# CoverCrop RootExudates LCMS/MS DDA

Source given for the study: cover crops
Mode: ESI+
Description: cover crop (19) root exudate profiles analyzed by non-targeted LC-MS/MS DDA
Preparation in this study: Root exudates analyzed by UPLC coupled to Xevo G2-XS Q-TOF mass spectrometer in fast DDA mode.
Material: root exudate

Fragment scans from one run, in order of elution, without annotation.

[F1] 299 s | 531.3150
87.043 <1214>  89.060 <4162>  89.067 <1266>  99.077 <1085>  133.088 <9999>  148.076 <940>  177.112 <1422>  240.139 <1318>  314.127 <940>  531.317 <992>

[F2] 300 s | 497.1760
98.064 <333>  164.113 <345>  212.176 <425>  247.107 <381>  264.132 <315>  331.757 <345>  349.185 <9999>  350.181 <630>  353.128 <387>  436.293 <405>

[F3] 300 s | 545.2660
89.058 <9999>  99.077 <6286>  207.068 <5256>  265.108 <5568>  336.959 <5773>  352.145 <4743>  435.188 <6803>  470.078 <4636>  527.856 <7935>  528.301 <6803>

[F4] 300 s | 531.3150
89.064 <7470>  133.087 <9999>  177.113 <3047>  205.139 <2077>  207.068 <1964>  238.153 <2077>  258.092 <1936>  389.822 <1964>  480.075 <2391>  531.315 <3918>

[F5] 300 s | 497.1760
129.071 <568>  177.145 <749>  185.149 <530>  257.177 <762>  295.012 <775>  321.139 <607>  329.222 <1124>  340.758 <775>  349.185 <9999>  350.189 <930>

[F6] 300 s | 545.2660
89.064 <9999>  103.039 <6788>  133.077 <5870>  139.083 <5964>  143.111 <4220>  219.092 <4494>  331.945 <3944>  350.763 <6052>  503.330 <4585>  514.278 <5229>

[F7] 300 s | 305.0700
124.038 <2843>  141.067 <4835>  178.121 <6143>  178.130 <9223>  205.140 <8866>  205.152 <3267>  223.147 <9999>  288.195 <3981>  288.215 <3507>  289.252 <2797>

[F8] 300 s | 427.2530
100.113 <836>  114.091 <9999>  218.119 <1349>  227.175 <6127>  228.157 <2553>  244.201 <1267>  264.203 <818>  285.149 <1288>  356.215 <821>  374.251 <1032>

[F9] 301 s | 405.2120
232.175 <260>  287.190 <266>  307.151 <1064>  347.148 <629>  347.178 <802>  347.193 <435>  361.175 <494>  365.194 <9999>  367.752 <240>  387.185 <295>

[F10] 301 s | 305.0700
96.045 <4458>  123.058 <4625>  135.091 <3370>  141.064 <4427>  178.126 <4910>  205.142 <3054>  206.115 <3062>  222.151 <3471>  223.138 <3589>  223.146 <9999>

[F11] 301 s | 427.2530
114.091 <9999>  166.123 <530>  209.164 <609>  226.197 <424>  227.176 <6137>  228.156 <659>  228.167 <743>  235.146 <404>  244.207 <830>  279.204 <678>

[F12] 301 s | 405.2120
99.049 <247>  307.154 <517>  347.156 <363>  347.183 <940>  361.158 <278>  365.194 <9999>  387.182 <335>

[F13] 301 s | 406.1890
125.007 <355>  213.215 <397>  307.156 <561>  308.157 <562>  347.180 <643>  348.186 <359>  365.194 <9999>  366.192 <1187>  366.209 <779>  406.192 <1497>

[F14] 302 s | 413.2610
100.111 <1356>  114.091 <9999>  114.097 <4653>  149.137 <1537>  210.153 <1274>  220.192 <3340>  268.210 <2295>  268.221 <2199>  268.718 <1252>  323.226 <1794>

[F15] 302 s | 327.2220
100.112 <2387>  105.071 <1974>  112.112 <1135>  114.092 <9999>  196.167 <4235>  196.177 <2344>  197.175 <1248>  204.981 <4724>  204.993 <1159>  213.198 <1165>

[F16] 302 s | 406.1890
123.051 <298>  204.983 <708>  255.108 <456>  289.145 <405>  307.150 <702>  308.142 <320>  347.182 <880>  349.168 <487>  365.192 <9999>  366.197 <1304>

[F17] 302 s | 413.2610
114.091 <9999>  121.073 <1061>  196.169 <938>  209.167 <1232>  210.150 <1261>  212.181 <796>  220.183 <967>  228.161 <1254>  268.213 <2085>  413.262 <2147>

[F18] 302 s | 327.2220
114.091 <9999>  115.092 <1014>  155.129 <1477>  166.121 <965>  176.154 <1001>  196.172 <1175>  197.177 <1101>  204.981 <9696>  204.993 <3132>  245.138 <926>

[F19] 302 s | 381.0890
121.029 <535>  149.023 <9999>  150.026 <340>  175.039 <243>  189.055 <2406>  189.064 <687>  207.068 <1721>

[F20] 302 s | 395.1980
114.101 <3264>  133.090 <6739>  149.021 <7687>  154.056 <3843>  213.168 <4264>  289.237 <3633>  312.203 <4844>  313.202 <9999>  314.198 <5595>  354.181 <4211>

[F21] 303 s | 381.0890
121.025 <202>  121.031 <327>  149.023 <9999>  150.029 <644>  175.040 <227>  189.056 <2126>  190.057 <241>  207.066 <1805>

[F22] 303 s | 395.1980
190.093 <5163>  190.177 <3976>  201.112 <5441>  258.066 <5861>  296.124 <7325>  313.198 <9999>  314.220 <8384>  336.127 <3906>  360.268 <4394>  378.204 <4465>

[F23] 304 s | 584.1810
204.980 <716>  206.028 <737>  207.065 <1148>  235.039 <583>  263.021 <577>  264.065 <3691>  265.106 <1245>  281.031 <610>  302.090 <9999>  443.140 <1099>

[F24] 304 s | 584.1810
207.061 <798>  263.027 <846>  264.064 <4714>  265.068 <638>  265.103 <770>  265.114 <1068>  281.040 <639>  302.091 <9999>  303.092 <746>  443.148 <1545>

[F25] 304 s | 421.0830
149.023 <3205>  171.006 <1266>  207.065 <4902>  208.070 <394>  229.047 <9999>  230.051 <746>  305.100 <511>

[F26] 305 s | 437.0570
112.114 <5101>  114.090 <5104>  125.065 <9999>  186.012 <5622>  241.132 <5205>  264.168 <5937>  325.210 <6456>  339.151 <5622>  396.188 <5831>  415.749 <6354>

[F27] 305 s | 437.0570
100.079 <5679>  156.069 <6248>  185.073 <5794>  188.989 <4543>  257.184 <9999>  261.108 <6589>  279.157 <8974>  365.242 <4543>  393.317 <7158>  419.292 <5338>

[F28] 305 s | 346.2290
60.045 <3440>  107.085 <1291>  142.120 <1239>  149.023 <1285>  155.108 <9999>  171.100 <1465>  193.130 <2793>  196.135 <2351>  207.070 <1431>  231.064 <1362>

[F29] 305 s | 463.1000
114.091 <9061>  185.107 <5263>  207.065 <5386>  210.149 <9999>  262.183 <4893>  296.167 <4460>  324.759 <7740>  418.263 <5263>  425.109 <5139>  446.283 <6810>

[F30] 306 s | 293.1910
83.087 <1849>  100.043 <2126>  112.040 <3601>  112.112 <9999>  113.121 <1418>  129.061 <3108>  129.068 <8446>  182.122 <1653>  187.164 <1760>  211.144 <5317>

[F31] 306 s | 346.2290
60.043 <3579>  60.047 <4392>  99.083 <3388>  121.005 <3984>  125.098 <3166>  155.104 <6127>  196.135 <9999>  196.143 <3540>  208.107 <3239>  265.156 <4729>

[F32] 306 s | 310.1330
74.061 <2208>  129.073 <3649>  147.040 <9999>  150.041 <2793>  152.114 <2208>  228.107 <2703>  229.109 <2988>  230.134 <2928>  292.150 <2253>  293.159 <3874>

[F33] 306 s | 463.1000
104.075 <8905>  114.090 <7659>  149.024 <4726>  169.105 <4453>  184.097 <4531>  211.162 <4374>  322.254 <9999>  325.769 <6172>  351.768 <5857>  353.017 <5546>

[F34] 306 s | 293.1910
83.087 <1420>  100.038 <2693>  105.074 <1606>  112.040 <1382>  112.113 <9999>  112.119 <2844>  129.067 <6825>  211.141 <1805>  211.153 <1307>  212.104 <1341>

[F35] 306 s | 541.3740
114.092 <9999>  227.176 <3842>  228.159 <6953>  341.246 <4887>  396.323 <5581>  397.306 <2805>  410.301 <4476>  411.289 <2426>  523.389 <9999>  524.378 <2547>

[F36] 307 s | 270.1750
74.025 <1907>  109.030 <1682>  114.091 <3476>  114.098 <9999>  126.119 <1654>  148.123 <3447>  156.096 <1926>  156.104 <2224>  165.081 <1401>  228.109 <2663>

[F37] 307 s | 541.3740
114.089 <4611>  114.097 <2223>  227.178 <2452>  228.159 <3344>  393.210 <9999>  396.322 <6064>  397.310 <3800>  410.303 <3852>  523.388 <4358>  524.393 <3126>

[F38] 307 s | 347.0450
149.024 <9999>  150.024 <351>  165.034 <522>  171.005 <2412>  207.066 <4626>  221.131 <589>  229.049 <2500>  230.049 <334>  247.106 <371>  265.133 <350>

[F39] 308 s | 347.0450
149.023 <9999>  171.003 <1243>  171.012 <1251>  207.067 <4880>  221.127 <818>  221.142 <886>  229.038 <466>  229.049 <888>  229.059 <1072>  307.146 <412>

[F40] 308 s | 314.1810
108.056 <945>  149.025 <1125>  160.017 <1469>  189.006 <1447>  204.987 <1149>  228.122 <1355>  254.191 <1988>  268.204 <929>  268.219 <1753>  296.203 <9999>

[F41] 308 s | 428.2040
100.112 <1595>  128.073 <2175>  166.125 <3200>  166.133 <1348>  210.149 <9999>  228.165 <1649>  265.229 <1240>  266.209 <8718>  301.247 <2372>  410.294 <1320>

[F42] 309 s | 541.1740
114.093 <7276>  210.146 <3118>  210.154 <2452>  227.179 <2825>  300.263 <3624>  392.284 <2168>  393.211 <9999>  410.300 <6079>  523.390 <3938>  524.363 <2184>

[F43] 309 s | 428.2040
166.126 <3847>  210.148 <9999>  227.179 <1755>  228.159 <1548>  265.228 <962>  266.212 <9715>  283.243 <1119>  284.222 <1018>  301.252 <1573>  393.276 <1668>

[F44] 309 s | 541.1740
114.090 <7376>  210.154 <3325>  266.211 <5674>  284.223 <3488>  300.263 <4080>  393.210 <8508>  393.278 <6422>  410.301 <9999>  411.295 <6022>  523.391 <6177>

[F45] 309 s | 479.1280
149.020 <4113>  149.029 <2910>  179.034 <2111>  207.065 <3528>  247.058 <2184>  265.107 <9999>  305.102 <5825>  375.101 <1553>  421.114 <9626>  422.120 <1676>

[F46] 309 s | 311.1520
135.051 <1291>  189.008 <2750>  211.110 <1820>  212.163 <4039>  220.121 <1291>  225.096 <2735>  226.126 <4352>  229.095 <1302>  253.145 <1888>  294.187 <9999>

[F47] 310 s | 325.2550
81.072 <247>  93.071 <296>  112.113 <243>  133.101 <312>  180.180 <260>  208.170 <9999>  209.171 <991>  209.185 <315>  226.180 <2883>  243.209 <1072>

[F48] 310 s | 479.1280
149.023 <3932>  179.032 <2133>  207.063 <5230>  207.073 <1937>  247.059 <4266>  265.108 <9999>  273.093 <1952>  305.101 <7511>  421.101 <2232>  421.115 <7402>

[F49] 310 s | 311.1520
197.098 <2710>  211.100 <2409>  212.107 <2513>  224.112 <3286>  225.082 <4136>  225.093 <5863>  226.120 <2892>  264.180 <2372>  294.182 <8338>  294.199 <9999>

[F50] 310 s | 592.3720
89.061 <4011>  99.082 <1505>  133.087 <9999>  143.105 <1938>  177.113 <4909>  187.138 <2595>  231.161 <2355>  495.838 <1373>  575.373 <3105>  576.367 <1730>

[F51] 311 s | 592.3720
89.060 <992>  133.088 <9999>  143.108 <1048>  177.113 <2881>  195.123 <1440>  231.160 <2079>  381.247 <1311>  520.880 <1318>  575.351 <1241>  575.371 <918>

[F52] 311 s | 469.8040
114.092 <9999>  114.100 <1571>  210.150 <2837>  220.186 <2026>  228.160 <6259>  268.207 <3230>  268.217 <3589>  268.722 <1888>  324.759 <4274>  341.242 <2026>

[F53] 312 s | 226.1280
157.088 <3945>  168.082 <1858>  170.093 <1014>  182.090 <674>  182.099 <788>  196.114 <9999>  197.114 <1062>  210.129 <2417>  211.134 <4305>  211.148 <681>

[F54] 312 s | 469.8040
114.092 <9999>  114.100 <2359>  210.146 <1843>  228.160 <4689>  228.174 <2253>  268.211 <2966>  268.222 <4121>  324.754 <4277>  325.258 <2815>  436.327 <1701>

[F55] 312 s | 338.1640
95.060 <3604>  105.069 <3692>  114.096 <9755>  169.090 <6488>  204.085 <3780>  218.019 <4746>  257.133 <9999>  257.141 <6036>  280.177 <3866>  294.357 <3866>

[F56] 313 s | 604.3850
112.118 <9999>  322.979 <7155>  353.149 <5000>  535.216 <5785>  587.209 <5357>

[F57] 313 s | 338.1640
135.050 <6949>  179.119 <4667>  197.077 <5618>  257.109 <6284>  257.130 <9999>  280.181 <6001>  293.178 <7811>  303.267 <4857>  318.150 <4571>  320.193 <7241>

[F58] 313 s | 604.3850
115.104 <5230>  210.163 <9999>  404.153 <6590>  420.180 <7427>  560.849 <7505>

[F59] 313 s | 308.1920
165.114 <272>  262.218 <834>  290.212 <9999>  291.215 <1175>

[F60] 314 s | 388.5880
96.079 <2614>  114.093 <9999>  196.176 <1376>  210.155 <1899>  213.202 <2323>  220.194 <1808>  227.177 <1748>  228.164 <1361>  326.279 <2290>  371.183 <1431>

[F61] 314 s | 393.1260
72.087 <2550>  114.091 <4039>  203.120 <3205>  215.054 <9999>  216.059 <1805>  219.101 <1982>  237.001 <2166>  273.097 <6128>  289.107 <4557>  340.229 <3227>

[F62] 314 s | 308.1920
165.122 <247>  262.217 <726>  290.212 <9999>  291.216 <1139>

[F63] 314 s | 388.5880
100.113 <1328>  114.092 <9999>  155.135 <2276>  169.115 <1222>  209.163 <1327>  227.172 <1222>  268.715 <1045>  288.691 <1116>  326.279 <1199>  327.290 <1428>

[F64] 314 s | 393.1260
114.095 <4437>  209.178 <3224>  215.054 <9999>  219.097 <2100>  231.092 <2580>  273.100 <7028>  277.190 <2405>  285.706 <2317>  289.103 <4769>  340.237 <2796>

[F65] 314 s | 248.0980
83.088 <280>  93.035 <264>  121.027 <512>  121.034 <552>  130.030 <3950>  148.039 <3637>  149.023 <9999>  150.026 <426>

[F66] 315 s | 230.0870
102.036 <352>  130.030 <9999>  131.036 <286>  148.040 <3288>  148.049 <883>  185.114 <227>

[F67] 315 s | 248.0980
93.034 <230>  102.036 <260>  121.030 <994>  130.029 <3335>  148.040 <2837>  149.024 <9999>  150.027 <369>

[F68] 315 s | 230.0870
55.056 <217>  102.036 <1146>  102.043 <656>  130.028 <9999>  131.032 <380>  148.040 <4060>  185.134 <431>

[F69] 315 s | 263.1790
70.030 <443>  84.045 <462>  99.056 <9823>  121.033 <297>  164.108 <1891>  166.127 <306>  167.060 <208>  181.134 <9999>  182.143 <522>

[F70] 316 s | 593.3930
114.092 <2734>  408.292 <2890>  464.840 <2407>  465.323 <2468>  520.873 <3066>  521.367 <9999>  521.870 <6796>  529.884 <2107>  584.903 <2900>  585.404 <2788>

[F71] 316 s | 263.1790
99.056 <9999>  100.061 <436>  136.115 <491>  146.096 <450>  148.114 <376>  164.107 <2461>  165.108 <574>  181.133 <9814>  181.146 <1250>  182.137 <463>

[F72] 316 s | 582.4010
210.151 <8101>  331.747 <8838>  341.247 <8191>  388.286 <4592>  501.375 <7557>  509.884 <4468>  510.371 <9999>  510.870 <4242>  511.395 <4567>  573.911 <5053>

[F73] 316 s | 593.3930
228.162 <2314>  407.790 <2029>  408.286 <2956>  464.830 <4721>  520.877 <2342>  521.369 <9999>  521.860 <2263>  521.879 <4155>  522.375 <2697>  584.908 <2475>

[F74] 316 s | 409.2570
84.082 <458>  280.206 <9999>  281.210 <1531>  364.260 <3477>  364.273 <1607>  365.271 <571>

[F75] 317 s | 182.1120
97.970 <1913>  109.069 <867>  139.086 <9999>  139.091 <3132>  140.096 <2424>  146.097 <4548>  167.071 <1401>  167.085 <912>  168.082 <867>  180.080 <3469>

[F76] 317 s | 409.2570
84.081 <452>  130.087 <609>  130.093 <231>  280.206 <9999>  281.210 <1019>  348.274 <213>  364.263 <4810>  365.266 <860>

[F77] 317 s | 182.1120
97.977 <1642>  100.933 <821>  139.088 <9999>  140.093 <614>  146.095 <1002>  146.103 <801>  156.071 <641>  164.060 <547>  167.081 <1749>  168.077 <934>

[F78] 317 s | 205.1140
78.032 <1462>  139.091 <9999>  140.095 <2021>  146.096 <2685>  149.120 <1304>  164.050 <1223>  175.131 <1223>  190.062 <1676>  191.079 <1410>  192.088 <1304>

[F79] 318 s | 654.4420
227.177 <1684>  341.243 <1453>  357.285 <1119>  398.312 <962>  413.367 <988>  509.402 <1034>  523.387 <3008>  636.472 <4629>  637.461 <4527>  654.433 <9999>

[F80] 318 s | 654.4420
227.181 <1440>  341.240 <2000>  396.328 <1516>  413.350 <1440>  523.375 <1453>  523.389 <2665>  636.464 <9999>  636.489 <3001>  637.462 <8574>  637.491 <1417>

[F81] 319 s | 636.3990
99.090 <1088>  133.086 <9999>  133.092 <4082>  175.094 <1070>  177.116 <3110>  187.134 <946>  231.158 <1005>  596.290 <980>  619.393 <4685>  620.399 <1598>

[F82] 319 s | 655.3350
114.096 <4198>  283.262 <4255>  300.264 <4198>  341.248 <6356>  552.272 <4022>  597.340 <4430>  637.456 <9212>  637.478 <7433>  637.505 <9999>  638.478 <7053>

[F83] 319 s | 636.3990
133.089 <9999>  134.087 <1964>  143.105 <2634>  177.117 <8110>  245.122 <1853>  381.249 <1741>  495.283 <2276>  619.398 <4665>  620.383 <3794>  627.411 <1673>

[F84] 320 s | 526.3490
114.090 <7821>  114.096 <6923>  228.158 <9999>  268.223 <2990>  324.756 <5385>  341.247 <6987>  381.289 <4946>  381.304 <6205>  381.799 <4628>  453.830 <4838>

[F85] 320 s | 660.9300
596.932 <9999>

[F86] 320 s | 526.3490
114.093 <9999>  210.153 <6484>  228.161 <4099>  268.220 <5761>  324.756 <4494>  325.255 <3889>  381.303 <5107>  381.801 <3469>  388.293 <3891>  454.336 <3681>

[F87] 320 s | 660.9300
593.024 <9999>

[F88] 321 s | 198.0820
83.014 <6606>  91.054 <5820>  97.029 <9999>  100.044 <2047>  107.081 <2456>  111.081 <5253>  115.055 <2778>  125.026 <3654>  138.094 <2602>  142.051 <4831>

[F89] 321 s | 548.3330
484.328 <9999>  507.308 <7545>

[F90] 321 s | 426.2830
100.112 <1556>  114.092 <9999>  115.092 <1324>  209.165 <1514>  210.149 <2898>  212.171 <1224>  227.174 <1730>  228.158 <1971>  268.212 <2153>  268.732 <1289>

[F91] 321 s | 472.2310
99.089 <5293>  114.089 <8145>  127.078 <5293>  169.103 <6469>  227.170 <5883>  245.072 <5439>  273.169 <7206>  326.288 <9999>  441.205 <6469>  450.210 <9999>

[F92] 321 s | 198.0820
69.038 <2629>  83.012 <4367>  96.049 <3669>  97.027 <6078>  97.035 <4787>  124.037 <2430>  125.023 <9999>  139.042 <4065>  141.042 <2842>  142.052 <3176>

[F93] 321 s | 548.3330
484.362 <6040>  484.831 <9999>

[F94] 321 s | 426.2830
100.117 <1092>  114.092 <9999>  155.130 <1722>  162.129 <1090>  210.151 <2717>  213.194 <1849>  268.214 <1470>  268.713 <1216>  276.727 <1850>  324.762 <1178>

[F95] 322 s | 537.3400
114.090 <6718>  210.148 <4877>  335.746 <2232>  342.732 <2790>  351.734 <3447>  351.752 <2566>  408.284 <9999>  408.778 <5317>  464.826 <4160>  465.334 <2685>

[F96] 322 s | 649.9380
520.867 <2440>  521.871 <4010>  577.420 <6644>  577.904 <4172>  578.396 <3417>  578.419 <4228>  586.420 <2200>  586.910 <2821>  641.453 <9999>  641.950 <4010>

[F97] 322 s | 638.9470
114.089 <3986>  325.263 <3150>  566.423 <5998>  566.920 <6716>  567.418 <5844>  573.413 <3491>  629.947 <3839>  629.963 <9999>  630.454 <8843>  630.952 <3340>

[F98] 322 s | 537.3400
114.094 <5297>  228.158 <3989>  245.191 <4257>  295.703 <3813>  342.737 <4218>  351.742 <6025>  408.285 <9999>  408.791 <4397>  464.828 <7309>  465.329 <7880>

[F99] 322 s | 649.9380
114.091 <3963>  464.347 <5676>  520.877 <3889>  521.376 <7025>  529.889 <4393>  577.419 <8327>  577.911 <9457>  578.415 <9999>  640.949 <6391>  641.945 <5347>

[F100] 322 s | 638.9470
341.255 <4270>  454.342 <3634>  510.378 <6261>  517.395 <4044>  566.924 <5096>  567.423 <3702>  629.954 <5041>  630.451 <9999>  630.477 <7204>  630.957 <6445>

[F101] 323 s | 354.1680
114.089 <7585>  164.876 <8335>  165.058 <5236>  185.001 <4641>  191.144 <5118>  196.173 <4641>  266.710 <9999>  267.163 <6190>  303.212 <7381>  337.145 <4763>

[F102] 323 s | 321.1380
133.102 <1810>  138.085 <1562>  159.123 <1455>  194.100 <2165>  240.069 <1703>  261.194 <1562>  263.128 <3440>  266.108 <1455>  303.158 <9999>  303.173 <3805>

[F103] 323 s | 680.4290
89.060 <3947>  133.079 <2866>  133.088 <4248>  143.106 <1387>  177.111 <3835>  221.143 <1689>  631.302 <2058>  663.396 <1673>  663.423 <9999>  664.434 <3076>

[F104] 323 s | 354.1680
105.072 <5930>  114.092 <6746>  123.084 <7909>  175.078 <5466>  217.159 <9999>  238.220 <9071>  254.861 <8020>  256.070 <5349>  261.216 <6975>  301.154 <5466>

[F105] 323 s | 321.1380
114.091 <1792>  159.021 <3128>  164.114 <1716>  172.081 <2211>  263.128 <4271>  278.063 <1869>  303.160 <9999>  304.159 <2174>  304.176 <2798>  321.141 <2860>

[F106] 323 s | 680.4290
89.064 <5908>  99.054 <4921>  113.092 <3479>  131.068 <3330>  133.088 <9296>  177.112 <6513>  187.132 <4423>  663.425 <9999>  664.383 <3181>  664.413 <3703>

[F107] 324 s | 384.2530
96.082 <920>  114.091 <9999>  149.024 <892>  155.129 <1955>  209.167 <1572>  213.198 <1189>  228.166 <1273>  276.726 <1112>  309.253 <1150>  326.276 <928>

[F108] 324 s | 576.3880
108.084 <8149>  287.054 <6612>  296.063 <9538>  326.216 <6767>  358.148 <6767>  374.177 <7073>  397.797 <7382>  420.710 <7571>  464.225 <9999>  513.317 <9538>

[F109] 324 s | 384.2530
114.092 <9999>  114.098 <2519>  138.131 <605>  148.122 <989>  155.132 <675>  196.166 <1082>  209.165 <850>  213.198 <1029>  309.254 <721>  326.278 <790>

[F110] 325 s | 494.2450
494.223 <53>  494.269 <9999>  494.321 <73>

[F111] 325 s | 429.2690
114.093 <9999>  115.103 <812>  227.172 <804>  228.154 <1651>  228.165 <2417>  229.164 <689>  245.188 <727>  271.218 <465>  279.213 <1437>  388.315 <667>

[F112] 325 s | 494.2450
494.270 <9999>  494.340 <55>

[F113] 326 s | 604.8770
541.380 <9999>

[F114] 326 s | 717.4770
551.146 <61>  635.198 <64>  717.486 <9999>

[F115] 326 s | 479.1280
149.024 <1357>  179.031 <471>  207.067 <4153>  229.048 <2148>  230.057 <347>  247.060 <409>  265.107 <9999>  305.102 <1057>  375.108 <932>  421.112 <1662>

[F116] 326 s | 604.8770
604.391 <93>  604.895 <9999>  605.323 <71>

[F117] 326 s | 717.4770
717.487 <9999>

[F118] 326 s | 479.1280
149.026 <1136>  179.034 <744>  207.067 <4196>  215.055 <430>  229.049 <2289>  229.061 <469>  265.109 <9999>  305.102 <772>  421.108 <1229>  421.125 <734>
